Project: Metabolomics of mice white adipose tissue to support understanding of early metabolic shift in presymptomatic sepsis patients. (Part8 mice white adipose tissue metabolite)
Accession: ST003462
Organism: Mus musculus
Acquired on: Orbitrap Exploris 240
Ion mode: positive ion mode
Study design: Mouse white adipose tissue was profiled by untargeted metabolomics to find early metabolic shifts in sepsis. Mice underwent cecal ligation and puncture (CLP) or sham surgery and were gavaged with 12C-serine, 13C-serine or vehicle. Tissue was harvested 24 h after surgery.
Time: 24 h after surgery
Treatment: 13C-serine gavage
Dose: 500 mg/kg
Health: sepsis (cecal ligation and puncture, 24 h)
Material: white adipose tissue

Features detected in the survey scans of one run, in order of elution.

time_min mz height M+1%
6.69 483.647 2.9e5 85
6.69 416.249 2.8e5 -
6.69 776.410 2.0e5 119
6.69 728.671 1.7e5 -
6.69 199.126 1.6e5 -
6.69 663.770 1.3e5 -
6.69 241.038 9.9e4 -
6.69 362.987 8.3e4 -
6.69 663.168 8.2e4 -
6.69 298.877 6.3e4 -
6.71 221.111 4.6e5 -
6.71 224.084 4.5e5 -
6.71 582.810 3.6e5 -
6.71 582.559 2.6e5 95
6.71 165.091 2.1e5 -
6.71 804.664 1.7e5 -
6.71 804.414 1.5e5 -
6.71 268.175 1.4e5 -
6.71 742.660 1.2e5 -
6.71 115.037 7.7e4 -
6.72 267.180 3.6e5 -
6.72 412.210 2.1e5 -
6.72 149.117 1.8e5 -
6.72 506.317 1.5e5 -
6.72 148.039 1.3e5 -
6.72 709.990 1.2e5 -
6.73 887.485 6.7e5 72
6.73 167.107 5.1e5 11
6.73 73.065 4.6e5 -
6.73 887.234 3.5e5 79
6.73 710.390 2.9e5 -
6.73 710.189 2.7e5 -
6.73 710.590 2.3e5 -
6.73 218.139 1.1e5 -
6.73 121.101 8.4e4 -
6.73 139.112 7.5e4 -
6.73 207.099 7.5e4 -
6.73 248.113 7.0e4 -
6.73 248.900 6.1e4 -
6.74 186.149 6.9e5 -
6.74 240.181 6.1e5 -
6.74 315.105 5.7e5 12
6.74 393.755 3.8e5 37
6.74 306.191 3.7e5 -
6.74 227.022 3.2e5 -
6.74 578.339 3.1e5 -
6.74 394.754 1.5e5 -
6.74 129.091 1.3e5 -
6.74 267.015 9.1e4 -
6.74 103.075 8.7e4 -
6.74 331.079 6.9e4 -
6.75 206.154 5.1e5 -
6.75 107.085 3.5e5 -
6.75 143.107 3.2e5 -
6.75 209.115 3.0e5 -
6.75 169.122 1.9e5 -
6.75 194.025 1.2e5 -
6.75 271.115 1.1e5 -
6.75 394.270 6.9e4 -
6.76 340.259 6.2e5 21
6.76 123.117 4.7e5 -
6.76 310.150 3.7e5 -
6.76 460.275 2.2e5 -
6.76 849.140 1.0e5 166
6.76 180.102 7.1e4 -
6.76 101.096 6.6e4 -
6.77 117.091 3.8e5 -
6.77 279.170 3.6e5 -
6.77 782.812 2.4e5 -
6.77 898.672 1.8e5 -
6.77 897.920 1.4e5 150
6.77 578.851 1.2e5 -
6.77 175.133 6.4e4 -
6.78 233.102 4.6e5 -
6.78 606.314 4.3e5 65
6.78 293.123 2.1e5 -
6.78 782.955 1.9e5 -
6.78 402.270 1.2e5 -
6.78 173.961 9.9e4 -
6.78 913.445 9.4e4 -
6.78 253.141 6.8e4 -
6.79 215.125 5.8e5 -
6.79 346.324 3.3e5 82
6.79 733.379 2.0e5 -
6.79 622.365 1.6e5 -
6.79 149.096 9.9e4 -
6.79 190.077 6.6e4 -
6.79 460.780 6.5e4 -
6.81 931.148 5.8e5 145
6.81 607.345 2.6e5 -
6.81 88.021 1.8e5 -
6.81 559.493 1.2e5 -
6.82 188.093 2.4e5 -
6.82 127.075 1.8e5 -
6.82 328.233 1.7e5 -
6.82 311.206 1.5e5 -
6.83 143.070 2.8e5 -
6.83 504.302 2.2e5 -
6.83 342.212 1.6e5 -
6.83 350.218 1.6e5 -
6.83 937.353 1.2e5 -
6.83 792.390 1.1e5 -
6.83 151.075 6.6e4 -
6.83 283.152 6.1e4 -
6.84 125.096 3.2e5 -
6.84 304.696 2.6e5 -
6.84 142.123 2.3e5 -
6.84 696.595 2.1e5 -
6.84 296.183 2.0e5 -
6.84 333.699 1.9e5 -
6.84 803.445 1.9e5 -
6.84 803.303 1.7e5 -
6.84 203.128 1.3e5 -
6.84 937.183 8.7e4 90
6.84 128.071 8.1e4 -
6.84 213.112 7.8e4 -
6.85 95.085 6.0e5 -
6.85 714.902 3.9e5 72
6.85 279.170 3.7e5 -
6.85 153.091 3.4e5 -
6.85 152.107 3.1e5 -
6.85 123.080 2.6e5 -
6.85 202.144 2.6e5 -
6.85 211.133 2.5e5 -
6.85 803.588 2.2e5 -
6.85 214.144 2.0e5 -
6.85 803.731 2.0e5 -
6.85 135.080 1.8e5 -
6.85 159.102 1.6e5 -
6.85 284.207 1.5e5 -
6.85 703.394 1.4e5 -
6.85 181.084 1.4e5 -
6.85 803.877 1.2e5 -
6.85 271.116 9.9e4 -
6.85 97.101 9.9e4 -
6.85 184.133 9.4e4 -
6.85 93.070 8.4e4 -
6.85 182.118 8.1e4 -
6.85 856.082 7.6e4 -
6.86 780.788 4.6e5 -
6.86 780.688 3.8e5 -
6.86 867.429 3.8e5 -
6.86 780.587 3.3e5 62
6.86 232.154 3.1e5 -
6.86 780.488 3.0e5 126
6.86 867.320 2.8e5 -
6.86 867.208 2.0e5 -
6.86 755.368 1.4e5 -
6.86 139.075 1.3e5 -
6.86 154.123 1.2e5 -
6.86 446.296 9.3e4 -
6.86 229.143 8.3e4 -
6.86 119.085 7.3e4 -
6.86 193.122 7.2e4 -
6.86 201.112 6.3e4 -
6.86 159.982 6.3e4 -
6.87 173.117 6.8e5 -
6.87 755.204 2.1e5 -
6.87 187.133 1.7e5 -
6.87 287.148 1.2e5 -
6.87 709.718 1.1e5 -
6.88 109.101 4.8e5 -
6.88 326.709 4.2e5 -
6.88 335.223 2.3e5 -
6.88 548.328 1.7e5 -
6.88 255.120 1.1e5 -
6.88 239.126 7.4e4 -
6.89 163.039 5.9e5 -
6.89 786.085 4.5e5 -
6.89 786.008 3.7e5 -
6.89 149.023 3.3e5 -
6.89 372.259 1.9e5 -
6.90 245.150 6.8e5 -
6.90 241.068 4.5e5 -
6.90 140.107 4.2e5 -
6.90 737.547 1.8e5 -
6.90 851.424 1.5e5 -
6.90 809.751 1.4e5 -
6.90 127.112 1.2e5 -
6.92 357.236 6.1e5 -
6.92 696.438 5.8e5 -
6.92 348.723 5.5e5 -
6.92 807.016 2.8e5 -
6.92 237.170 2.0e5 -
6.92 749.733 1.8e5 -
6.92 737.479 1.3e5 -
6.92 141.102 1.2e5 -
6.93 234.134 5.4e5 -
6.93 245.186 4.3e5 -
6.93 785.088 4.1e5 -
6.93 128.107 2.1e5 -
6.93 199.096 1.5e5 -
6.93 741.467 1.1e5 -
6.93 111.044 1.1e5 -
6.94 502.786 5.1e5 -
6.94 837.421 2.6e5 -
6.94 766.859 2.4e5 -
6.94 84.960 1.9e5 -
6.95 136.076 6.5e5 -
6.95 498.804 6.1e5 58
